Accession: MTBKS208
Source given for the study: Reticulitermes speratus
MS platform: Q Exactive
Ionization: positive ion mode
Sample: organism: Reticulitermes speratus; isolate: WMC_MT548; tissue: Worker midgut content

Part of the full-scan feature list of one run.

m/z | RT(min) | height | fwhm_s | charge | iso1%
828.516 | 41.18 | 3.5e4 | 28 | - | -
304.192 | 41.21 | 2.8e4 | 27 | - | -
675.533 | 41.24 | 3.2e4 | 10 | - | -
847.643 | 41.27 | 5.4e4 | 28 | 1 | 71
798.638 | 41.27 | 4.1e4 | 8 | - | -
413.266 | 41.30 | 1.5e5 | 732 | - | -
789.600 | 41.30 | 8.7e4 | 22 | 1 | 47
647.501 | 41.30 | 5.4e4 | 8 | 1 | 42
831.669 | 41.30 | 3.9e4 | 20 | - | -
773.627 | 41.30 | 3.6e4 | 18 | 1 | 65
626.572 | 41.32 | 5.3e4 | 10 | 1 | 46
287.205 | 41.32 | 2.5e4 | 83 | - | -
349.997 | 41.32 | 2.4e4 | 170 | - | -
668.655 | 41.32 | 2.3e4 | 8 | - | -
826.714 | 41.35 | 1.1e5 | 26 | 1 | 63
593.494 | 41.38 | 2.6e4 | 16 | - | -
813.701 | 41.45 | 2.4e4 | 12 | - | -
799.643 | 41.48 | 1.6e5 | 24 | 1 | 58
854.745 | 41.48 | 9.6e4 | 24 | 1 | 53
536.577 | 41.48 | 4.0e4 | 11 | - | -
656.583 | 41.48 | 2.8e4 | 16 | - | -
812.698 | 41.48 | 2.7e4 | 32 | - | -
247.105 | 41.48 | 2.5e4 | 434 | - | -
875.675 | 41.50 | 7.0e4 | 22 | 1 | 50
304.230 | 41.50 | 6.0e4 | 41 | - | -
1032.794 | 41.50 | 5.4e4 | 12 | - | -
859.700 | 41.50 | 3.3e4 | 28 | - | -
653.491 | 41.53 | 4.0e4 | 10 | - | -
836.734 | 41.53 | 2.9e4 | 20 | 1 | 71
631.509 | 41.56 | 1.1e5 | 12 | 1 | 65
669.465 | 41.56 | 7.2e4 | 12 | 1 | 50
824.654 | 41.56 | 7.0e4 | 11 | 1 | 56
648.536 | 41.56 | 5.0e4 | 11 | 1 | 39
1037.748 | 41.56 | 2.4e4 | 15 | - | -
581.493 | 41.59 | 8.9e4 | 16 | 1 | 41
680.619 | 41.59 | 3.9e4 | 9 | - | -
1033.796 | 41.59 | 3.1e4 | 12 | - | -
645.465 | 41.61 | 1.2e5 | 15 | 1 | 46
708.614 | 41.61 | 6.5e4 | 9 | - | -
703.528 | 41.61 | 5.2e4 | 9 | 1 | 43
619.449 | 41.61 | 5.2e4 | 19 | 1 | 41
616.534 | 41.61 | 3.5e4 | 11 | - | -
682.599 | 41.64 | 1.4e5 | 9 | 1 | 40
629.491 | 41.64 | 1.0e5 | 15 | 1 | 46
311.930 | 41.64 | 5.9e4 | 325 | - | -
603.475 | 41.68 | 3.5e4 | 21 | - | -
821.706 | 41.71 | 4.4e4 | 25 | 1 | 42
304.234 | 41.74 | 3.9e4 | 19 | - | -
367.336 | 41.74 | 3.6e4 | 21 | - | -
304.191 | 41.74 | 2.9e4 | 83 | - | -
841.632 | 41.76 | 4.0e4 | 27 | 1 | 66
814.672 | 41.78 | 5.0e4 | 10 | 1 | 68
433.214 | 41.78 | 2.4e4 | 128 | - | -
835.601 | 41.81 | 2.7e4 | 8 | - | -
304.302 | 41.81 | 2.5e4 | 13 | - | -
642.604 | 41.85 | 9.9e4 | 10 | 1 | 36
663.533 | 41.85 | 6.9e4 | 11 | 1 | 51
820.703 | 41.85 | 6.0e4 | 36 | - | -
808.703 | 41.85 | 5.1e4 | 18 | 1 | 47
647.560 | 41.85 | 3.5e4 | 10 | - | -
862.750 | 41.87 | 4.2e4 | 26 | 1 | 52
850.713 | 41.87 | 3.0e4 | 8 | 1 | 56
626.609 | 41.90 | 3.0e4 | 8 | - | -
647.537 | 41.92 | 2.7e4 | 8 | - | -
689.549 | 41.95 | 7.1e4 | 9 | 1 | 40
668.620 | 41.98 | 1.0e5 | 9 | 1 | 62
920.312 | 42.01 | 3.1e4 | 9 | - | -
1054.299 | 42.04 | 9.2e4 | 11 | - | -
770.630 | 42.04 | 2.5e4 | 8 | - | -
1055.300 | 42.06 | 1.1e5 | 9 | 1 | 103
304.267 | 42.06 | 7.0e4 | 92 | - | -
414.270 | 42.08 | 4.4e4 | 166 | - | -
746.630 | 42.08 | 3.7e4 | 9 | 1 | 53
304.234 | 42.19 | 5.6e4 | 21 | - | -
834.718 | 42.25 | 3.4e4 | 43 | - | -
684.614 | 42.25 | 2.8e4 | 11 | - | -
631.509 | 42.25 | 2.6e4 | 11 | 1 | 48
595.509 | 42.28 | 5.7e4 | 17 | 1 | 46
666.604 | 42.28 | 4.9e4 | 10 | 1 | 58
648.535 | 42.28 | 4.0e4 | 16 | - | -
709.569 | 42.28 | 3.7e4 | 10 | - | -
669.465 | 42.28 | 3.6e4 | 13 | 1 | 46
533.842 | 42.28 | 2.7e4 | 18 | - | -
896.822 | 42.28 | 2.4e4 | 18 | - | -
365.320 | 42.30 | 2.6e4 | 11 | - | -
633.464 | 42.30 | 2.4e4 | 19 | - | -
607.509 | 42.33 | 7.8e4 | 19 | 1 | 55
645.524 | 42.33 | 6.5e4 | 10 | 1 | 45
629.491 | 42.33 | 4.3e4 | 15 | 1 | 50
583.509 | 42.33 | 3.9e4 | 18 | - | -
683.480 | 42.33 | 3.6e4 | 11 | - | -
645.465 | 42.35 | 6.6e4 | 15 | 1 | 39
888.765 | 42.35 | 4.4e4 | 11 | 1 | 66
617.491 | 42.35 | 2.8e4 | 19 | - | -
624.535 | 42.35 | 2.7e4 | 21 | - | -
584.512 | 42.35 | 2.5e4 | 18 | - | -
649.539 | 42.35 | 2.4e4 | 13 | - | -
304.230 | 42.38 | 6.0e4 | 23 | - | -
287.089 | 42.38 | 2.5e4 | 100 | - | -
338.009 | 42.41 | 2.5e4 | 43 | - | -
780.672 | 42.43 | 7.7e4 | 17 | 1 | 42
659.480 | 42.43 | 2.4e4 | 15 | - | -
699.596 | 42.46 | 9.1e4 | 12 | 1 | 52
866.744 | 42.46 | 4.2e4 | 8 | - | -
798.660 | 42.50 | 7.1e4 | 9 | 1 | 65
732.618 | 42.53 | 6.7e4 | 9 | 1 | 42
760.645 | 42.53 | 3.8e4 | 11 | - | -
819.590 | 42.53 | 2.9e4 | 7 | - | -
650.551 | 42.53 | 2.5e4 | 15 | - | -
893.800 | 42.56 | 3.3e4 | 12 | - | -
753.547 | 42.56 | 3.0e4 | 12 | - | -
256.263 | 42.59 | 4.0e4 | 11 | - | -
633.958 | 42.59 | 2.6e4 | 100 | - | -
304.263 | 42.61 | 5.3e4 | 17 | - | -
304.303 | 42.61 | 2.8e4 | 64 | - | -
236.113 | 42.63 | 2.5e4 | 44 | - | -
796.703 | 42.69 | 5.9e4 | 18 | 1 | 59
817.632 | 42.69 | 3.3e4 | 13 | 1 | 61
710.629 | 42.69 | 2.6e4 | 11 | - | -
369.352 | 42.69 | 2.5e4 | 15 | - | -
605.491 | 42.71 | 2.7e4 | 8 | - | -
696.686 | 42.71 | 2.6e4 | 14 | - | -
327.904 | 42.74 | 3.9e4 | 292 | - | -
718.687 | 42.74 | 3.6e4 | 9 | 1 | 59
337.196 | 42.74 | 2.4e4 | 16 | - | -
864.766 | 42.77 | 3.6e4 | 9 | - | -
806.688 | 42.81 | 6.6e4 | 24 | 1 | 63
822.719 | 42.81 | 4.5e4 | 15 | 1 | 51
736.646 | 42.81 | 4.1e4 | 18 | 1 | 60
360.990 | 42.83 | 8.8e4 | 8 | - | -
1128.318 | 42.83 | 7.1e4 | 10 | 1 | 112
757.574 | 42.83 | 2.6e4 | 17 | - | -
832.703 | 42.87 | 1.2e5 | 17 | 1 | 80
911.711 | 42.87 | 8.0e4 | 10 | 1 | 56
895.737 | 42.87 | 3.2e4 | 10 | - | -
854.636 | 42.87 | 2.6e4 | 8 | - | -
794.688 | 42.90 | 3.0e4 | 13 | - | -
309.858 | 42.92 | 2.6e4 | 96 | - | -
401.764 | 42.92 | 2.3e4 | 26 | - | -
853.631 | 42.94 | 2.5e4 | 17 | - | -
621.524 | 42.99 | 8.1e4 | 14 | 1 | 37
643.507 | 43.02 | 4.6e4 | 13 | 1 | 52
786.602 | 43.02 | 2.5e4 | 11 | - | -
465.145 | 43.02 | 2.3e4 | 111 | - | -
659.480 | 43.08 | 3.5e4 | 24 | 1 | 54
650.551 | 43.15 | 1.1e5 | 13 | 1 | 49
655.506 | 43.15 | 9.5e4 | 11 | 1 | 52
249.185 | 43.18 | 4.3e4 | 35 | - | -
631.506 | 43.21 | 1.1e5 | 19 | - | -
688.639 | 43.21 | 7.8e4 | 9 | 1 | 44
890.782 | 43.21 | 5.4e4 | 13 | - | -
916.799 | 43.24 | 1.2e5 | 13 | 1 | 65
762.662 | 43.24 | 4.3e4 | 20 | 1 | 65
812.656 | 43.27 | 1.6e5 | 11 | 1 | 67
833.586 | 43.27 | 4.4e4 | 12 | - | -
937.726 | 43.27 | 4.3e4 | 11 | 1 | 76
626.551 | 43.27 | 4.1e4 | 18 | 1 | 41
585.524 | 43.30 | 4.3e4 | 12 | 1 | 50
632.510 | 43.33 | 5.8e4 | 18 | - | -
939.740 | 43.33 | 2.4e4 | 18 | - | -
892.794 | 43.33 | 2.3e4 | 25 | - | -
367.336 | 43.36 | 8.6e4 | 23 | 1 | 34
918.810 | 43.36 | 3.7e4 | 24 | 1 | 67
774.662 | 43.42 | 8.8e4 | 12 | 1 | 66
795.590 | 43.44 | 3.9e4 | 10 | - | -
800.677 | 43.52 | 1.3e5 | 10 | 1 | 69
821.606 | 43.52 | 5.6e4 | 9 | 1 | 70
304.272 | 43.55 | 2.8e4 | 12 | - | -
1202.335 | 43.58 | 5.5e4 | 8 | 1 | 108
889.655 | 43.58 | 3.0e4 | 10 | - | -
790.591 | 43.58 | 2.6e4 | 99 | - | -
607.509 | 43.61 | 4.3e4 | 11 | - | -
712.644 | 43.61 | 3.1e4 | 11 | - | -
750.661 | 43.65 | 1.2e5 | 12 | 1 | 47
771.590 | 43.65 | 4.5e4 | 10 | - | -
738.661 | 43.68 | 1.3e5 | 14 | 1 | 37
360.990 | 43.68 | 1.1e5 | 8 | - | -
832.704 | 43.68 | 8.1e4 | 8 | 1 | 55
304.234 | 43.68 | 5.6e4 | 11 | - | -
759.590 | 43.68 | 4.9e4 | 15 | 1 | 67
797.606 | 43.68 | 3.3e4 | 26 | - | -
645.465 | 43.68 | 3.2e4 | 13 | - | -
293.884 | 43.68 | 3.0e4 | 67 | - | -
629.491 | 43.68 | 3.0e4 | 10 | - | -
810.609 | 43.68 | 2.6e4 | 15 | - | -
903.664 | 43.72 | 1.6e5 | 9 | 1 | 42
887.690 | 43.72 | 3.3e4 | 9 | - | -
829.633 | 43.75 | 5.8e4 | 17 | 1 | 58
647.540 | 43.78 | 1.1e5 | 11 | 1 | 60
685.496 | 43.78 | 6.3e4 | 11 | 1 | 49
664.567 | 43.78 | 5.4e4 | 9 | 1 | 50
636.544 | 43.78 | 3.6e4 | 22 | - | -
858.720 | 43.78 | 3.5e4 | 15 | 1 | 78
669.522 | 43.78 | 2.7e4 | 11 | - | -
428.382 | 43.78 | 2.4e4 | 40 | - | -
855.648 | 43.81 | 9.9e4 | 13 | 1 | 50
839.674 | 43.81 | 2.8e4 | 8 | - | -
657.523 | 43.81 | 2.3e4 | 15 | - | -
623.540 | 43.84 | 1.6e5 | 17 | 1 | 48
661.496 | 43.84 | 7.7e4 | 15 | 1 | 48
